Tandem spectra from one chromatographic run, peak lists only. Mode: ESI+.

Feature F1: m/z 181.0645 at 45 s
≤ 20 %:
78.033 138.063 135.053 106.027 163.058 137.079 110.068 135.028 122.056 142.057 110.032 125.051
> 20 %:
124.047 96.043

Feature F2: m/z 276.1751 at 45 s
≤ 20 %:
276.175 156.074 144.099 86.059 103.052 91.053 145.049 217.103
> 20 %:
120.078 85.027 132.063 110.069

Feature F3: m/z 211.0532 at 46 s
≤ 20 %:
185.098 147.088 209.122 177.097 166.095 211.051 114.065 123.088 150.089 110.070 121.032 169.067 95.060 163.119 121.072 84.958 164.103 122.058 145.066
> 20 %:
170.077 135.089 149.104

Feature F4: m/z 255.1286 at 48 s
≤ 20 %:
134.093 149.111 168.110 133.084 150.088 120.077 192.096 163.120 122.030 146.093 151.083 94.063 195.108 158.096 126.088 130.047
> 20 %:
148.109 121.026 197.062 140.042 175.119 84.080

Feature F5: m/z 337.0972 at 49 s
≤ 20 %:
152.103 188.067 166.082 182.073 124.046 85.027 161.060 289.035 144.079 127.074 180.057 258.959 223.101 162.053 255.026 132.063 146.055 215.020 193.027
> 20 %:
181.068 154.094 120.078

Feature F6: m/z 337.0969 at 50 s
≤ 20 %:
337.095 154.094 161.060 166.081 145.056 146.056 124.047 258.106 162.051 137.057 182.072 198.989 152.103 226.033 84.958 289.041 163.034 197.008 335.182
> 20 %:
181.068 120.078 188.065

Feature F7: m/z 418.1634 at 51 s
≤ 20 %:
235.076 236.063 207.103 205.090 418.160 244.126 253.088 207.086 226.094 232.151 270.023 121.027
> 20 %:
156.073 164.079 225.093 188.066 110.068 211.053 208.067 181.067 197.063 303.139

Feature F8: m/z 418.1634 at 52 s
≤ 20 %:
197.065 181.069 207.084 303.140 235.075 253.090 205.094 165.080 400.151 236.060 122.069 162.062 418.164 136.079 263.038
> 20 %:
156.073 164.078 110.069 188.067 225.092 208.067 211.052

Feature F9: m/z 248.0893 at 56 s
≤ 20 %:
134.057 153.051 111.042 86.094 125.056 95.046 109.063 108.049 171.060 137.056 105.043
> 20 %:
107.046 135.040 79.054 83.047

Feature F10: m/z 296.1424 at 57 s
≤ 20 %:
296.145 114.063 215.017 151.073 237.069 144.100 226.035 114.087 244.043 178.999 150.074 169.130 270.020 190.012 166.083
> 20 %:
85.027 107.047 137.055 179.113 100.075 181.070 179.066

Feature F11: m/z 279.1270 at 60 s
≤ 20 %:
103.052 121.081 85.028 86.058 166.081 146.056
> 20 %:
120.078 132.062

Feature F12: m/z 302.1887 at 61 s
≤ 20 %:
81.068 137.057 84.043 125.057 123.077 109.062 225.107 136.058 154.083 103.036 143.066 141.087 127.072 129.064 113.058 147.073
> 20 %:
85.027 302.189 95.084 130.046 144.098

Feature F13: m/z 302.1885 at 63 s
≤ 20 %:
81.069 136.058 109.062 84.042 125.056 123.078 225.106 127.072 103.037 154.081 143.068 141.087 79.052 147.072 113.058 129.063
> 20 %:
85.027 302.190 130.047 95.084 144.098 137.056

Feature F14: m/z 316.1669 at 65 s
≤ 20 %:
81.070 234.057 216.048 239.084 154.085 189.037 150.059 205.089 257.099 86.093 190.069 263.037
> 20 %:
85.027 149.055 188.066 316.168 137.057 155.066 109.061 105.031 146.056 144.098

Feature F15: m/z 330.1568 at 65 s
≤ 20 %:
196.139 84.042 141.010 106.047 242.028 95.057 263.035 163.036 112.083 245.027 224.015 150.059 180.029
> 20 %:
149.056 86.094 197.123 105.030

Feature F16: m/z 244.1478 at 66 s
≤ 20 %:
185.074 146.056 144.077 118.062 144.098 83.047 188.066 84.079 101.059 109.026
> 20 %:
85.026

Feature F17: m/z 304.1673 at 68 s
≤ 20 %:
95.083 143.066 304.167 81.068 123.076 225.106 103.037 227.084 97.063 130.045 141.086 245.094
> 20 %:
85.027 302.187 125.056 144.097

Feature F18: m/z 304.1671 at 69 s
≤ 20 %:
304.167 143.066 81.068 225.106 123.077 227.082 103.036 245.095 130.047 86.031 97.063 127.070 141.088 115.072
> 20 %:
85.027 302.188 125.055 144.097 95.083

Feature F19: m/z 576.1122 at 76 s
≤ 20 %:
416.073 192.027 218.006 105.030 371.080 255.029 398.062 180.060 353.069 383.070 358.049 328.095 237.019
> 20 %:
254.026 415.069 236.016 397.059 210.037 272.035 327.092 345.101 228.047

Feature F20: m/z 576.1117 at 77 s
≤ 20 %:
192.027 416.072 218.006 105.030 255.028 371.080 180.060 398.062 174.017 383.071 358.048 353.071 237.018
> 20 %:
254.025 415.068 236.015 397.059 210.037 272.035 327.091 228.047 345.101

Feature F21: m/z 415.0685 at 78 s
≤ 20 %:
238.070 236.084 238.097 105.030 118.060 192.027 281.092 325.052 236.016 235.049 219.062 207.998 207.105 215.013
> 20 %:
237.066 136.057 239.080 162.035 202.040 210.036 254.025 228.047

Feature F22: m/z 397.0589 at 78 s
≤ 20 %:
272.035 218.006 105.031 211.039 229.052 180.028 255.028 193.030 345.102 327.091 237.019 296.046
> 20 %:
210.036 228.047 192.027 254.025 236.016 174.017

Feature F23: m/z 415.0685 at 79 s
≤ 20 %:
236.084 192.027 235.050 105.030 238.069 219.061 118.061 236.015 281.090 238.098 207.998 233.027 325.052 215.014
> 20 %:
237.065 136.057 239.081 162.036 202.041 210.036 254.025 228.048

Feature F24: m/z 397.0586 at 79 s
≤ 20 %:
272.035 218.005 105.030 327.091 255.028 211.042 229.048 345.101 162.016 180.058 193.029
> 20 %:
210.037 228.046 254.026 192.027 236.015 174.017

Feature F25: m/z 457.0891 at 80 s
≤ 20 %:
281.099 345.100 174.016 327.092 397.058 255.028 166.079 296.045 280.015 120.076 235.099 416.072 211.039 279.079
> 20 %:
254.025 210.036 236.015 228.047 192.027 272.034 415.068 218.005

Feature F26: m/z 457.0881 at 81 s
≤ 20 %:
327.092 345.102 397.060 174.015 255.025 281.097 120.077 166.081 296.047 211.039 105.029 279.077 280.014 193.030
> 20 %:
254.025 210.037 236.015 228.046 192.026 415.068 272.037 218.004

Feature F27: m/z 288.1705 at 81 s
≤ 20 %:
254.024 130.045 236.016 180.055 144.097 106.033 84.042 85.027 198.036 211.040 224.043 229.050 181.010 162.016 147.073
> 20 %:
105.030 210.037 192.027 228.047 85.063 174.018 288.171

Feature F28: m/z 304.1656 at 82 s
≤ 20 %:
97.062 144.097 174.016 302.185 227.086 115.072 95.082 81.069 236.014 245.090 105.031 180.026 126.059 272.031
> 20 %:
85.027 125.056 143.065 210.037 192.027 304.166 228.046 254.025

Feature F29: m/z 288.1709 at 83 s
≤ 20 %:
174.017 288.170 130.045 254.024 236.014 180.026 162.018 84.043 272.032 193.032 224.041 85.027 106.033 144.097 198.038 145.043 147.070
> 20 %:
105.030 210.037 228.046 192.027 85.062

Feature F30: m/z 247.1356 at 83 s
≤ 20 %:
147.058 143.067 170.055 142.062 137.054 187.090 105.029 134.057 109.062
> 20 %:
146.055 118.061 188.064 85.026 144.075

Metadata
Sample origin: Homo sapiens
Mass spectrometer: impact
Clinical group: non-type 1 diabetes
Material: Urine
Method: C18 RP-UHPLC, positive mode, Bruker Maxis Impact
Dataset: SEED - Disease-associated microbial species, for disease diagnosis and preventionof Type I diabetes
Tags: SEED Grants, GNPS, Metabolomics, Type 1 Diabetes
